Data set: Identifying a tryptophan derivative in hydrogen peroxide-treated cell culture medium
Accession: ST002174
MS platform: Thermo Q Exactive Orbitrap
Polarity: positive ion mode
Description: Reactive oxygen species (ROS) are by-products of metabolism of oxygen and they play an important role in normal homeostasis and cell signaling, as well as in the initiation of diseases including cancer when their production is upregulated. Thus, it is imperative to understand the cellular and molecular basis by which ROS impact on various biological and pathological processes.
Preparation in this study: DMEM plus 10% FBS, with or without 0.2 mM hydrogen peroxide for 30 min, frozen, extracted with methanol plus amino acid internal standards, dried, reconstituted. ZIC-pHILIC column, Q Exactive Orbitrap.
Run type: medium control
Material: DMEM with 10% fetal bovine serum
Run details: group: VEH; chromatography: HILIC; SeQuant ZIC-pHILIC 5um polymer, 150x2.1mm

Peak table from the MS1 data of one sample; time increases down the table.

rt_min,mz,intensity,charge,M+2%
3.36,197.1168,1.8e5,-,-
3.36,282.1899,1.7e5,-,-
3.36,219.1122,1.7e5,-,-
3.36,276.1219,1.7e5,-,-
3.36,185.1169,1.6e5,-,-
3.36,174.1485,1.4e5,-,-
3.36,109.1015,1.4e5,-,-
3.36,233.1374,1.3e5,-,-
3.36,266.1591,1.3e5,-,-
3.36,190.1433,1.3e5,-,-
3.36,390.2265,1.2e5,-,-
3.36,212.1388,1.1e5,-,-
3.36,270.1536,1.1e5,-,-
3.36,111.0920,1.1e5,-,-
3.36,220.1326,1.0e5,-,-
3.36,249.1325,1.0e5,-,-
3.36,276.1432,1.0e5,-,-
3.36,280.1746,9.6e4,-,-
3.36,179.1063,9.6e4,-,-
3.36,348.3097,9.2e4,-,-
3.36,213.1479,9.2e4,-,-
3.36,315.2633,9.1e4,-,-
3.36,158.1173,8.9e4,-,-
3.36,256.0957,8.6e4,-,-
3.36,256.7055,8.2e4,-,-
3.36,115.0756,8.0e4,-,-
3.36,229.0967,7.9e4,-,-
3.36,213.1114,7.6e4,-,-
3.36,245.1376,7.5e4,-,-
3.36,325.2004,7.5e4,-,-
3.36,114.0552,7.3e4,-,-
3.36,144.0654,7.2e4,-,-
3.36,342.2376,6.9e4,-,-
3.36,271.1757,6.8e4,-,-
3.36,86.0970,6.8e4,-,-
3.36,270.1116,6.0e4,-,-
3.36,229.0856,5.8e4,-,-
3.36,271.1529,5.7e4,-,-
3.36,233.1490,5.5e4,-,-
3.36,228.1587,5.0e4,-,-
3.36,384.2215,5.0e4,-,-
3.36,236.1274,4.5e4,-,-
3.36,312.2005,4.5e4,-,-
3.36,125.0962,4.2e4,-,-
3.36,303.2156,3.3e4,-,-
3.36,213.1228,3.3e4,-,-
3.36,356.2786,3.2e4,-,-
3.39,201.1117,2.9e5,-,-
3.39,340.1955,2.7e5,-,-
3.39,323.1689,2.6e5,-,-
3.39,231.1698,2.5e5,-,-
3.39,275.1412,2.4e5,-,-
3.39,251.1480,2.3e5,-,-
3.39,216.1588,2.3e5,-,-
3.39,198.1483,2.1e5,-,-
3.39,184.0601,2.0e5,-,-
3.39,342.2627,1.8e5,-,-
3.39,221.1377,1.8e5,-,-
3.39,422.1421,1.8e5,-,-
3.39,202.0859,1.7e5,-,-
3.39,282.1361,1.6e5,-,-
3.39,222.1328,1.6e5,-,-
3.39,229.1541,1.4e5,-,-
3.39,122.0714,1.4e5,-,-
3.39,219.1222,1.4e5,-,-
3.39,234.1332,1.3e5,-,-
3.39,230.1488,1.2e5,-,-
3.39,236.1488,1.2e5,-,-
3.39,166.0859,1.2e5,-,-
3.39,101.0601,1.2e5,-,-
3.39,111.1171,1.1e5,-,-
3.39,300.1091,1.1e5,-,-
3.39,166.0972,1.1e5,-,-
3.39,208.0962,1.1e5,-,-
3.39,199.0959,1.1e5,-,-
3.39,220.0961,1.0e5,-,-
3.39,165.0906,1.0e5,-,-
3.39,161.1281,9.8e4,-,-
3.39,267.1582,9.8e4,-,-
3.39,238.9461,9.6e4,-,-
3.39,281.1744,9.4e4,-,-
3.39,287.2316,9.0e4,-,-
3.39,173.1282,8.8e4,-,-
3.39,141.0908,8.8e4,-,-
3.39,202.1434,8.6e4,-,-
3.39,199.1323,8.3e4,-,-
3.39,171.1013,8.2e4,-,-
3.39,243.1219,7.8e4,-,-
3.39,238.1069,7.5e4,-,-
3.39,153.0907,7.5e4,-,-
3.39,260.1484,7.3e4,-,-
3.39,120.0809,6.8e4,-,-
3.39,246.1330,6.8e4,-,-
3.39,255.9505,6.8e4,-,-
3.39,400.2431,6.2e4,-,-
3.39,185.1280,5.9e4,-,-
3.39,189.1118,5.8e4,-,-
3.39,244.1535,5.7e4,-,-
3.39,257.1486,5.7e4,-,-
3.39,281.1588,5.7e4,-,-
